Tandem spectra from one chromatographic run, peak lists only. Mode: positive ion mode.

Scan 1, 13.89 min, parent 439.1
m/z  rel. int.
182.8  6
210.7  57
228.9  22
307.8  3
323.8  21
325.9  100
420.8  3
438.9  28

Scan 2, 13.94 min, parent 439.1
m/z  rel. int.
182.7  6
210.7  53
228.9  26
307.8  3
323.8  25
325.9  100
421.1  3
439.0  14

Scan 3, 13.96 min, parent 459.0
m/z  rel. int.
168.7  5
196.7  33
262.9  37
293.8  4
359.4  2
360.0  100
363.9  4
440.8  2
459.0  10

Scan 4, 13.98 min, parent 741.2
m/z  rel. int.
229.9  2
364.9  2
371.7  1
439.9  1
467.1  1
484.0  3
497.0  6
512.1  34
594.1  3
609.3  1
627.1  1
706.3  1
723.2  6
724.2  34
741.1  100

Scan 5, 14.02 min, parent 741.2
m/z  rel. int.
229.6  1
336.8  1
364.9  1
467.1  1
484.0  4
497.0  5
512.1  39
594.0  2
609.1  1
627.2  1
706.2  2
723.2  5
724.2  34
741.2  100

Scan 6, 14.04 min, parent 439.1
m/z  rel. int.
182.7  6
210.2  4
210.8  38
228.9  19
307.9  3
323.8  31
325.3  3
325.9  100
337.3  2
421.0  3
439.0  26

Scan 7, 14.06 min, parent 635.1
m/z  rel. int.
295.9  4
313.9  46
409.0  2
418.9  6
426.9  25
487.9  6
599.0  7
617.0  100
635.1  3

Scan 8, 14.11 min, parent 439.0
m/z  rel. int.
182.7  7
210.7  59
228.8  23
307.9  3
323.8  30
325.9  100
420.9  6
438.9  21

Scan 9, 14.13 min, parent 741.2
m/z  rel. int.
229.8  1
337.0  1
364.9  2
484.0  2
493.7  1
497.0  5
512.0  35
594.1  3
609.1  2
627.0  1
706.2  1
723.3  5
724.2  30
741.2  100

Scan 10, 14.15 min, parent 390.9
m/z  rel. int.
112.5  4
148.9  100
166.7  42
260.4  23
278.6  72
380.8  2
381.6  19
382.5  4

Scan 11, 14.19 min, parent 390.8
m/z  rel. int.
148.9  100
166.0  2
166.7  48
259.9  9
260.6  9
278.6  70
380.8  5
381.8  18

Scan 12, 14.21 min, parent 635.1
m/z  rel. int.
295.9  3
313.9  40
418.8  3
426.9  22
487.8  6
598.9  6
617.0  100
635.2  3

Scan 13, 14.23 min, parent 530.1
m/z  rel. int.
154.6  5
228.8  57
244.9  10
273.6  3
285.8  32
301.9  61
370.9  4
375.3  9
376.0  83
383.0  14
393.0  6
399.0  17
416.3  2
442.9  5
483.9  5
512.0  71
513.3  3
530.0  100

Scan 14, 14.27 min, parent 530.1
m/z  rel. int.
154.5  7
228.9  65
244.9  8
285.8  39
301.0  3
301.9  58
357.8  3
370.9  3
376.0  100
383.0  26
393.0  5
398.9  24
416.0  3
442.9  6
484.1  3
511.4  2
512.1  58
530.1  98

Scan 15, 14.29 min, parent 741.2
m/z  rel. int.
229.7  1
364.8  1
440.0  1
484.1  4
497.1  5
512.1  30
594.2  3
609.2  3
627.1  1
706.1  1
723.3  6
724.2  35
741.2  100

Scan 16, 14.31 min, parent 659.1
m/z  rel. int.
226.7  11
228.7  4
316.0  12
343.9  87
374.0  3
491.0  100
542.0  11
588.1  8
641.0  11
657.6  3
659.2  91

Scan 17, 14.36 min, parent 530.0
m/z  rel. int.
154.7  5
216.7  2
228.9  58
244.7  7
285.9  28
301.9  51
370.9  7
375.9  100
383.0  19
392.9  4
398.9  24
415.0  3
416.8  3
442.7  5
483.5  2
484.2  3
512.0  45
521.5  3
530.0  70

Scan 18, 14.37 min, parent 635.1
m/z  rel. int.
296.0  3
313.9  45
391.0  2
418.8  5
426.9  30
487.9  6
599.0  7
616.4  3
617.0  100
635.1  4

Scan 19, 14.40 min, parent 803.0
m/z  rel. int.
302.9  9
340.9  20
412.9  7
488.8  32
530.9  16
565.5  39
568.2  7
571.3  9
615.4  31
629.1  31
640.6  45
658.5  26
679.1  28
681.2  24
687.2  88
688.4  10
694.9  63
712.8  20
727.0  31
728.2  10
729.2  16
731.4  9
749.9  10
750.9  15
753.3  23
761.8  38
768.1  12
772.3  7
775.7  50
777.0  4
781.1  20
784.0  43
785.1  33
794.1  54
797.8  7
803.4  100

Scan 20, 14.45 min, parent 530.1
m/z  rel. int.
154.5  5
228.9  83
244.8  10
273.5  3
285.8  28
302.0  61
334.0  6
370.9  3
375.3  3
375.9  100
382.8  13
398.9  29
416.7  4
423.8  3
432.9  3
443.2  7
484.2  3
493.9  2
512.0  69
530.0  76

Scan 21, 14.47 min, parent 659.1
m/z  rel. int.
199.1  3
226.7  11
228.8  5
315.9  11
343.9  83
373.9  3
413.0  2
491.0  100
542.1  20
556.8  2
588.1  5
641.1  15
659.1  68

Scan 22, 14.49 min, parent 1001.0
m/z  rel. int.
365.0  4
561.9  2
577.1  3
594.1  40
724.0  2
741.2  24
744.0  7
772.2  39
868.9  5
983.1  7
984.2  100
1001.3  57

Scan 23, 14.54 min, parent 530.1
m/z  rel. int.
154.9  4
216.9  3
228.9  79
244.8  4
267.8  4
274.0  3
283.8  2
285.9  15
301.9  70
347.4  3
370.5  3
371.2  3
375.9  100
383.0  13
398.9  21
417.0  3
470.5  3
483.8  5
509.0  3
512.0  64
520.7  2
530.0  84

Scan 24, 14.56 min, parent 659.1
m/z  rel. int.
226.7  14
228.7  3
244.7  4
246.9  2
315.9  7
343.9  83
373.9  3
412.9  2
491.0  100
520.2  3
542.0  17
560.1  3
588.1  5
641.1  16
659.2  60

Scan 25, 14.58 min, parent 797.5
m/z  rel. int.
245.7  32
424.2  17
439.7  28
460.6  15
535.6  22
538.3  21
542.9  25
552.0  38
553.4  29
555.3  9
567.8  26
568.7  28
580.3  13
584.5  18
590.8  10
601.0  15
603.0  65
606.9  10
633.7  10
655.4  31
672.5  69
681.9  31
682.7  9
709.4  11
718.8  13
724.2  26
745.5  16
748.2  20
752.8  35
757.9  24
765.5  37
768.1  19
769.2  12
779.4  100
780.2  19
781.1  21

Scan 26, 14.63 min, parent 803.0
m/z  rel. int.
413.0  25
421.9  29
523.7  11
528.2  22
543.0  15
559.0  9
567.8  22
575.0  15
592.6  13
603.3  16
606.1  29
617.2  18
630.0  17
640.9  12
643.3  12
647.0  14
649.5  15
656.0  10
657.2  10
670.5  54
671.9  16
683.3  11
686.9  10
688.0  34
712.9  20
741.2  28
743.8  16
745.1  14
746.3  38
751.1  29
758.9  23
767.2  11
783.2  13
784.3  21
786.1  16
803.2  100

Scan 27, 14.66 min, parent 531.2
m/z  rel. int.
228.3  2
228.9  62
230.0  7
285.9  7
286.8  2
301.9  58
302.9  4
371.1  2
375.3  7
376.0  100
377.0  19
398.8  15
400.0  5
512.0  15
512.8  8
529.1  2
531.0  22

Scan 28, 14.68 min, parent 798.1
m/z  rel. int.
340.0  11
392.7  6
419.6  31
439.7  15
441.1  15
448.0  13
452.0  11
520.1  11
535.6  10
540.9  6
551.6  26
553.1  30
554.1  33
568.6  15
583.7  8
607.3  28
609.8  36
612.0  9
617.1  6
621.7  13
626.0  9
629.3  12
634.1  21
652.6  23
653.7  28
656.1  7
682.2  8
683.2  7
699.2  10
731.4  16
779.0  32
780.0  28
781.3  47
783.8  16
789.2  18
798.2  100

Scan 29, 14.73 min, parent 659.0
m/z  rel. int.
226.8  11
228.8  3
244.7  2
246.9  2
316.0  7
325.8  2
343.9  96
373.8  6
491.0  100
541.9  22
588.1  5
600.2  2
601.1  3
641.1  14
659.2  65

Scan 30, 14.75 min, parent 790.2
m/z  rel. int.
286.0  1
292.0  1
336.9  1
383.0  21
399.0  1
407.9  2
448.7  1
474.9  1
517.1  1
518.2  1
530.1  13
534.2  1
544.0  1
558.2  1
562.0  2
611.1  1
613.0  1
615.4  1
627.2  1
659.1  1
660.3  1
677.0  1
723.1  1
762.1  1
772.2  4
773.6  1
774.8  1
780.3  1
781.0  1
790.2  100

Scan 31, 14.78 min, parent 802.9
m/z  rel. int.
340.2  6
364.4  9
398.0  8
412.6  5
477.0  9
509.4  22
532.9  6
539.1  9
549.0  15
560.9  8
575.6  11
586.0  11
592.1  12
606.1  6
626.9  11
650.9  18
688.0  9
696.2  8
697.3  10
720.2  8
727.5  6
731.1  6
733.0  7
741.3  11
748.9  20
756.9  8
759.7  23
762.7  15
767.2  12
772.7  7
775.1  6
784.0  55
785.1  33
786.6  27
796.1  28
803.2  100

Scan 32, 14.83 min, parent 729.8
m/z  rel. int.
215.0  9
314.2  9
340.9  20
380.6  13
402.9  25
414.0  11
429.2  12
454.8  11
465.8  15
485.0  33
498.6  20
502.6  13
512.2  18
528.6  29
529.5  45
532.3  43
542.2  12
568.6  16
582.7  35
613.7  13
617.2  34
632.3  32
636.0  17
637.8  43
639.1  13
642.6  16
672.9  31
683.9  19
688.3  28
696.9  38
710.0  14
710.7  9
712.0  19
713.1  18
720.2  39
730.1  100

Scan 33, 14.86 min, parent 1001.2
m/z  rel. int.
364.9  4
512.1  4
577.1  4
594.0  38
741.2  12
744.0  2
772.2  29
868.9  3
914.1  3
956.2  3
984.3  100
1001.3  78

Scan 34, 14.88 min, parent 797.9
m/z  rel. int.
294.3  7
360.1  8
386.0  9
444.6  8
470.8  13
477.0  10
511.6  15
530.3  8
553.9  30
555.0  10
568.6  9
603.0  8
621.7  5
629.2  6
634.4  13
642.7  13
660.6  7
674.6  11
682.2  16
683.1  29
683.9  4
696.8  12
716.0  14
725.3  25
736.0  13
739.0  30
753.1  34
757.2  9
761.4  7
775.2  5
778.9  10
780.2  9
781.1  12
788.3  51
791.0  39
798.2  100

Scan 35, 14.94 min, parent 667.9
m/z  rel. int.
271.9  16
321.8  26
389.6  7
406.4  15
429.9  43
438.9  26
439.8  62
441.9  13
448.8  25
465.8  8
468.3  42
480.6  11
487.1  11
492.8  11
502.6  17
509.1  7
521.8  21
535.2  22
541.2  12
558.1  31
582.2  19
609.6  34
611.2  9
623.9  26
628.9  19
635.7  9
636.5  7
641.1  25
644.9  9
649.3  80
650.0  53
651.9  19
656.2  6
657.0  93
658.9  25
668.1  100

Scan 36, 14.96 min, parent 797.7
m/z  rel. int.
352.7  9
490.2  8
540.5  6
549.1  44
588.5  16
602.2  14
606.9  12
610.6  23
619.9  16
677.9  38
682.3  17
683.2  19
704.9  7
706.2  33
712.2  41
728.7  100
732.7  46
738.0  18
740.7  23
748.8  20
753.0  19
756.5  43
761.2  28
762.3  15
765.3  49
766.2  40
774.2  36
779.6  20
787.8  20
798.0  26

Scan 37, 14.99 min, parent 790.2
m/z  rel. int.
228.9  2
286.0  3
337.0  3
363.6  2
364.6  2
383.0  30
407.7  3
529.4  5
530.1  19
533.8  3
562.1  6
594.0  2
609.0  3
627.1  3
632.3  2
643.2  1
653.7  2
671.3  1
674.9  3
676.9  1
690.0  3
715.5  3
724.8  2
736.3  2
737.6  2
739.9  3
744.9  3
745.6  4
746.4  2
747.2  1
757.9  4
758.6  1
767.2  3
771.9  8
773.4  2
790.2  100

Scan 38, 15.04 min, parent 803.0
m/z  rel. int.
243.8  17
257.1  34
451.0  71
559.6  62
577.1  64
583.0  100
602.2  69
614.9  43
616.0  51
621.9  36
631.8  82
644.9  8
657.3  19
679.6  51
686.7  64
690.5  15
699.1  58
719.8  43
740.6  45
752.0  22
758.2  80
770.9  37
771.7  78
776.5  18
779.3  20
783.8  56
785.3  66
794.8  20
800.5  29
803.4  74

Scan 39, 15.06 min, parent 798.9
m/z  rel. int.
338.8  21
407.6  15
408.9  24
440.1  36
468.5  10
489.0  11
516.2  7
527.4  13
553.1  7
579.4  17
581.7  12
596.7  14
608.4  11
622.7  15
634.1  40
670.9  9
680.3  16
689.4  15
695.1  49
711.2  13
715.9  9
719.6  15
730.9  20
756.5  7
758.7  23
760.4  17
767.8  14
771.1  7
778.3  16
779.8  47
781.2  25
783.3  39
788.6  43
789.5  24
790.4  9
799.0  100

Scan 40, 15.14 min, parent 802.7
m/z  rel. int.
268.8  30
340.8  32
409.7  52
411.9  50
439.0  72
442.8  36
444.1  67
475.5  100
508.1  43
696.2  20
697.0  27
717.5  79
724.5  46
728.4  59
730.0  85
740.0  70
740.9  14
741.7  65
752.1  64
779.8  40
781.6  73
784.2  19
785.1  21
787.3  72

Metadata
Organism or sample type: Pseudomonas aeruginosa
Instrument: LCQ Advantage
Preparation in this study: Culture extracts fractionated into seven fractions (A-G), each run in triplicate; LC-MS/MS on an LCQ Advantage ion trap.
Sample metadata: strain: PA14; treatment: taurolithocholic acid (TLCA)
Data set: Biofilm inhibitor taurolithocholic acid alters colony morphology, specialized metabolism, and virulence of Pseudomonas aeruginosa
Tags: Bile acids, biofilms, taurolithocholic acid
